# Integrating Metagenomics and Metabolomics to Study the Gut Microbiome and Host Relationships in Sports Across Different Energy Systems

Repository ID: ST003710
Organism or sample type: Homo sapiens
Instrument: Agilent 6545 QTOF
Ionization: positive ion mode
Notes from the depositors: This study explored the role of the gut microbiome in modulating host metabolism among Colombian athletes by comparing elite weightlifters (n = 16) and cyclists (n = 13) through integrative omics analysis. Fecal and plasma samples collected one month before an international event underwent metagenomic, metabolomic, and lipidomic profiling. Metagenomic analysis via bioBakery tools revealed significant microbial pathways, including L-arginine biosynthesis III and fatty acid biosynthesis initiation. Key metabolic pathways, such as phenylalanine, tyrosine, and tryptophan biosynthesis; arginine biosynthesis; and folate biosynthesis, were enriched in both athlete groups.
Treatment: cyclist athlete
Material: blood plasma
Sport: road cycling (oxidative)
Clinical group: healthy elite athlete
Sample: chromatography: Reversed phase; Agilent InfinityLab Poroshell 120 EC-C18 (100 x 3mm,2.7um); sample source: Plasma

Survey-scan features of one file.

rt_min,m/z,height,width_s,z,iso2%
12.53,434.323,1.7e3,7,-,-
12.53,225.132,1.5e3,11,-,-
12.53,417.298,1.2e3,4,-,-
12.54,135.044,5.1e3,67,-,-
12.54,386.364,2.5e3,4,-,-
12.54,161.097,2.2e3,8,-,-
12.54,228.269,1.4e3,43,-,-
12.56,355.071,7.9e3,4,1,21
12.56,149.045,7.9e3,5,-,-
12.56,371.101,6.5e3,5,-,-
12.56,297.083,6.3e3,7,-,-
12.56,411.094,4.1e3,7,-,-
12.56,207.033,4.1e3,4,-,-
12.56,372.102,3.0e3,4,-,-
12.56,209.012,3.0e3,3,-,-
12.56,226.044,2.7e3,4,-,-
12.56,327.197,1.2e3,7,-,-
12.56,239.200,1.2e3,7,-,-
12.58,324.363,4.0e3,8,1,-
12.59,279.094,1.3e3,63,-,-
12.61,399.178,1.8e3,12,-,-
12.61,341.287,1.2e3,18,-,-
12.63,259.155,8.2e3,5,1,-
12.63,508.377,8.0e3,5,1,-
12.63,590.383,8.0e3,5,1,-
12.63,93.034,8.0e3,4,-,-
12.63,301.142,7.0e3,5,-,-
12.63,111.008,6.8e3,5,-,-
12.63,121.040,6.7e3,5,-,-
12.63,139.003,4.5e3,5,-,-
12.63,772.618,3.7e3,8,1,-
12.63,549.375,2.5e3,5,-,-
12.63,150.049,1.8e3,8,-,-
12.63,332.349,1.2e3,13,-,-
12.64,705.590,8.4e3,5,1,-
12.64,729.592,8.3e3,4,1,-
12.64,598.386,8.1e3,4,1,-
12.64,811.668,8.1e3,4,1,-
12.64,813.685,8.0e3,5,1,-
12.64,792.590,7.8e3,5,1,-
12.64,757.622,6.9e3,4,-,-
12.64,191.143,6.6e3,4,-,-
12.64,706.539,4.7e3,6,1,-
12.64,689.560,4.7e3,5,1,-
12.64,496.373,4.4e3,5,1,-
12.64,836.615,4.0e3,7,-,-
12.64,497.344,3.9e3,7,-,-
12.64,306.092,3.8e3,4,-,-
12.64,746.570,3.7e3,8,1,-
12.64,731.605,3.7e3,4,-,-
12.64,732.605,3.2e3,6,-,-
12.64,687.546,3.2e3,5,-,-
12.64,818.606,2.6e3,6,1,-
12.64,719.571,2.6e3,8,-,-
12.64,165.091,2.5e3,5,-,-
12.64,688.549,2.3e3,8,-,-
12.64,701.560,2.3e3,6,-,-
12.64,437.327,2.3e3,5,-,-
12.64,820.583,2.3e3,7,1,-
12.64,833.590,2.2e3,7,-,-
12.64,838.632,2.0e3,5,-,-
12.64,820.620,2.0e3,7,1,-
12.64,715.577,2.0e3,8,-,-
12.64,717.591,2.0e3,6,-,-
12.64,747.607,1.9e3,8,-,-
12.64,730.538,1.9e3,7,-,-
12.64,68.998,1.8e3,9,-,-
12.64,720.583,1.7e3,5,-,-
12.64,157.013,1.7e3,5,-,-
12.64,781.597,1.7e3,8,-,-
12.64,800.669,1.4e3,5,-,-
12.64,822.635,1.3e3,6,-,-
12.64,792.630,1.3e3,8,-,-
12.64,426.359,1.2e3,7,-,-
12.64,599.505,1.2e3,35,-,-
12.66,360.363,4.9e3,8,1,-
12.66,395.278,3.8e3,5,-,-
12.66,809.644,3.5e3,10,-,-
12.66,355.285,3.0e3,5,-,-
12.66,675.545,2.0e3,6,-,-
12.66,209.154,1.7e3,11,-,-
12.66,105.070,1.6e3,21,-,-
12.66,158.154,1.4e3,64,-,-
12.66,419.316,1.4e3,14,-,-
12.66,157.050,1.2e3,15,-,-
12.66,657.480,1.2e3,4,-,-
12.66,84.938,1.2e3,53,-,-
12.68,121.101,1.9e3,20,-,-
12.69,149.047,4.0e3,8,-,-
12.69,524.864,1.8e3,9,-,-
12.69,301.216,1.6e3,6,-,-
12.69,479.334,1.2e3,23,-,-
12.69,908.506,1.2e3,35,-,-
12.71,385.293,7.3e3,6,1,-
12.71,487.232,4.6e3,7,1,-
12.71,380.338,4.3e3,6,1,-
12.71,465.250,3.9e3,6,1,-
12.71,503.206,3.4e3,6,-,-
12.71,416.373,2.5e3,9,-,-
12.71,401.266,1.6e3,5,-,-
12.71,460.295,1.5e3,6,-,-
12.71,546.374,1.5e3,9,-,-
12.71,272.259,1.4e3,12,-,-
12.72,195.122,2.4e3,14,-,-
12.72,569.427,2.0e3,7,-,-
12.72,540.428,1.8e3,5,-,-
12.72,74.938,1.3e3,26,-,-
12.72,515.848,1.2e3,6,-,-
12.74,493.833,2.0e3,8,-,-
12.74,114.091,1.7e3,18,-,-
12.74,614.452,1.6e3,10,-,-
12.74,135.117,1.5e3,16,-,-
12.74,105.935,1.4e3,8,-,-
12.76,525.399,3.0e3,5,1,-
12.77,502.349,4.1e3,7,2,-
12.77,525.371,1.2e3,10,-,-
12.79,480.336,4.3e3,8,2,-
12.79,481.373,3.6e3,6,1,-
12.79,942.638,1.9e3,9,1,-
12.79,471.822,1.6e3,18,-,-
12.79,472.322,1.6e3,9,-,-
12.79,59.931,1.6e3,8,-,-
12.81,339.196,8.3e3,5,1,-
12.81,449.809,2.7e3,9,2,-
12.81,133.101,1.5e3,23,-,-
12.81,890.535,1.2e3,6,-,-
12.82,437.348,7.2e3,5,1,-
12.82,536.372,5.6e3,9,1,-
12.82,786.654,4.9e3,5,-,-
12.82,305.269,3.9e3,5,-,-
12.82,534.393,3.4e3,4,-,-
12.82,395.277,3.3e3,5,-,-
12.82,355.284,2.7e3,4,-,-
12.82,485.291,2.6e3,4,-,-
12.82,283.225,1.7e3,6,-,-
12.82,151.097,1.6e3,5,-,-
12.82,57.070,1.4e3,8,-,-
12.82,406.330,1.4e3,35,-,-
12.82,283.175,1.3e3,8,-,-
12.84,458.323,4.1e3,8,2,-
12.84,898.610,3.8e3,8,1,-
12.84,89.060,2.9e3,10,-,-
12.84,311.314,1.9e3,7,-,-
12.84,415.304,1.8e3,5,-,-
12.84,885.504,1.4e3,7,-,-
12.84,772.472,1.4e3,6,-,-
12.86,311.295,7.8e3,5,1,-
12.86,496.376,4.1e3,6,-,-
12.86,227.201,1.9e3,10,-,-
12.86,366.323,1.4e3,4,-,-
12.86,239.149,1.4e3,9,-,-
12.87,429.319,7.2e3,6,1,-
12.87,424.364,5.1e3,7,-,-
12.87,531.258,4.3e3,6,-,-
12.87,547.231,3.6e3,5,-,-
12.87,407.337,3.3e3,8,-,-
12.87,118.967,1.7e3,52,-,-
12.87,95.086,1.6e3,30,-,-
12.87,728.447,1.4e3,10,-,-
12.87,122.054,1.3e3,20,-,-
12.87,445.293,1.2e3,5,-,-
12.89,432.371,1.6e3,4,-,-
12.89,481.346,1.5e3,14,-,-
12.92,506.361,5.7e3,5,-,-
12.92,623.290,5.4e3,5,1,-
12.92,869.373,2.9e3,4,-,-
12.92,662.253,2.8e3,6,-,-
12.92,552.330,2.4e3,4,-,-
12.92,616.269,2.1e3,4,-,-
12.92,619.294,2.0e3,5,-,-
12.92,681.430,1.4e3,7,-,-
12.92,819.605,1.2e3,7,-,-
12.94,104.107,7.5e3,5,-,-
12.94,646.279,6.9e3,6,1,33
12.94,626.298,4.4e3,5,1,47
12.94,606.287,3.6e3,5,1,-
12.94,487.280,2.8e3,6,-,-
12.94,463.342,2.4e3,17,-,-
12.94,259.169,2.3e3,7,-,-
12.94,613.261,2.1e3,5,1,-
12.94,566.340,1.9e3,4,-,-
12.94,608.325,1.5e3,5,-,-
12.94,691.273,1.3e3,4,-,-
12.94,891.355,1.2e3,5,-,-
12.94,1072.308,1.2e3,19,-,-
12.96,574.389,1.3e3,4,-,-
12.96,889.527,1.3e3,29,1,-
12.97,167.994,2.4e3,7,-,-
12.97,395.240,2.0e3,5,-,-
12.97,263.237,1.7e3,19,-,-
12.97,59.931,1.2e3,11,-,-
12.99,473.345,4.1e3,6,-,-
12.99,184.100,1.8e3,8,-,-
12.99,135.117,1.6e3,9,-,-
12.99,705.478,1.5e3,8,-,-
12.99,102.955,1.4e3,27,-,-
12.99,437.327,1.4e3,5,-,-
12.99,591.258,1.4e3,6,-,-
12.99,744.555,1.3e3,12,-,-
12.99,794.656,1.3e3,19,-,-
